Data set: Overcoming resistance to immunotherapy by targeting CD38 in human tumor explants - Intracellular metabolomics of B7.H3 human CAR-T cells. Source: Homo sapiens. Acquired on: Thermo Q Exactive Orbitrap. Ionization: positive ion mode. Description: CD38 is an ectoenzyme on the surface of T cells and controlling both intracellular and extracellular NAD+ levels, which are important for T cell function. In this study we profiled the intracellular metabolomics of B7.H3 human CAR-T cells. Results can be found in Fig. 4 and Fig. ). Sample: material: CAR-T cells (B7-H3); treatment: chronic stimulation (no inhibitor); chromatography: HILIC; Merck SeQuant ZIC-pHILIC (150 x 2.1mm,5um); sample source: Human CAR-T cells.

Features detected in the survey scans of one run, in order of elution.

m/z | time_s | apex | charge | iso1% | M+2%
253.155 | 131 | 4.4e5 | - | - | -
237.160 | 131 | 4.4e5 | - | - | -
290.114 | 131 | 4.3e5 | - | - | -
235.108 | 131 | 4.1e5 | - | - | -
431.393 | 131 | 4.0e5 | - | - | -
237.087 | 131 | 3.9e5 | - | - | -
361.151 | 131 | 3.9e5 | - | - | -
163.087 | 131 | 3.8e5 | - | - | -
253.082 | 131 | 3.8e5 | - | - | -
319.140 | 131 | 3.8e5 | - | - | -
173.092 | 131 | 3.8e5 | - | - | -
275.114 | 131 | 3.7e5 | - | - | -
152.107 | 131 | 3.7e5 | - | - | -
281.113 | 131 | 3.5e5 | - | - | -
140.107 | 131 | 3.4e5 | - | - | -
318.108 | 131 | 3.2e5 | - | - | -
154.123 | 131 | 3.1e5 | - | - | -
316.176 | 131 | 3.0e5 | - | - | -
253.119 | 131 | 2.8e5 | - | - | -
263.103 | 131 | 2.6e5 | - | - | -
126.092 | 131 | 2.4e5 | - | - | -
296.124 | 132 | 2.3e6 | - | - | -
294.109 | 132 | 2.1e6 | - | - | -
279.098 | 132 | 2.0e6 | - | - | -
180.102 | 132 | 1.8e6 | - | - | -
262.151 | 132 | 1.8e6 | - | - | -
227.103 | 132 | 1.7e6 | - | - | -
225.087 | 132 | 1.6e6 | - | - | -
211.108 | 132 | 1.6e6 | - | - | -
287.233 | 132 | 1.4e6 | - | - | -
347.085 | 132 | 1.4e6 | - | - | -
174.149 | 132 | 1.4e6 | - | - | -
176.082 | 132 | 1.3e6 | - | - | -
284.133 | 132 | 1.2e6 | - | - | -
216.124 | 132 | 1.0e6 | - | - | -
218.212 | 132 | 9.1e5 | - | - | -
276.098 | 132 | 8.9e5 | - | - | -
244.119 | 132 | 8.9e5 | - | - | -
153.103 | 132 | 8.8e5 | - | - | -
322.104 | 132 | 7.7e5 | - | - | -
162.076 | 132 | 7.7e5 | - | - | -
341.098 | 132 | 7.3e5 | - | - | -
189.064 | 132 | 6.9e5 | - | - | -
200.146 | 132 | 6.4e5 | - | - | -
263.114 | 132 | 6.4e5 | - | - | -
145.072 | 132 | 6.1e5 | - | - | -
259.150 | 132 | 6.0e5 | - | - | -
269.101 | 132 | 5.9e5 | - | - | -
321.156 | 132 | 5.5e5 | - | - | -
304.129 | 132 | 5.4e5 | - | - | -
179.082 | 132 | 5.2e5 | - | - | -
202.087 | 132 | 5.0e5 | - | - | -
215.139 | 132 | 4.6e5 | - | - | -
349.151 | 132 | 4.4e5 | - | - | -
193.134 | 132 | 4.4e5 | - | - | -
292.093 | 132 | 4.3e5 | - | - | -
206.045 | 132 | 4.1e5 | - | - | -
256.093 | 132 | 4.0e5 | - | - | -
167.107 | 132 | 3.9e5 | - | - | -
316.091 | 132 | 3.6e5 | - | - | -
225.124 | 132 | 3.4e5 | - | - | -
289.130 | 132 | 3.0e5 | - | - | -
211.181 | 132 | 2.8e5 | - | - | -
423.152 | 134 | 1.6e6 | - | - | -
310.213 | 134 | 6.2e5 | - | - | -
222.156 | 134 | 3.7e5 | - | - | -
252.108 | 134 | 3.7e5 | - | - | -
196.097 | 134 | 3.7e5 | - | - | -
363.081 | 135 | 2.9e5 | - | - | -
137.082 | 136 | 2.4e6 | - | - | -
122.072 | 136 | 2.3e6 | - | - | -
110.072 | 136 | 1.8e6 | - | - | -
136.087 | 136 | 1.8e6 | - | - | -
151.098 | 136 | 1.7e6 | - | - | -
154.098 | 136 | 1.6e6 | - | - | -
126.066 | 136 | 1.5e6 | - | - | -
179.093 | 136 | 1.3e6 | - | - | -
163.098 | 136 | 1.3e6 | - | - | -
111.092 | 136 | 1.3e6 | - | - | -
126.103 | 136 | 1.2e6 | - | - | -
149.082 | 136 | 1.1e6 | - | - | -
138.066 | 136 | 1.1e6 | - | - | -
123.067 | 136 | 1.0e6 | - | - | -
170.093 | 136 | 1.0e6 | - | - | -
168.113 | 136 | 9.8e5 | - | - | -
167.093 | 136 | 9.8e5 | - | - | -
165.114 | 136 | 9.2e5 | - | - | -
175.098 | 136 | 9.0e5 | - | - | -
150.103 | 136 | 8.7e5 | - | - | -
115.087 | 136 | 8.5e5 | - | - | -
156.077 | 136 | 8.4e5 | - | - | -
164.093 | 136 | 8.1e5 | - | - | -
205.109 | 136 | 7.9e5 | - | - | -
244.082 | 136 | 7.8e5 | - | - | -
191.093 | 136 | 7.8e5 | - | - | -
114.066 | 136 | 7.3e5 | - | - | -
177.113 | 136 | 7.0e5 | - | - | -
206.104 | 136 | 7.0e5 | - | - | -
180.077 | 136 | 6.8e5 | - | - | -
234.098 | 136 | 6.7e5 | - | - | -
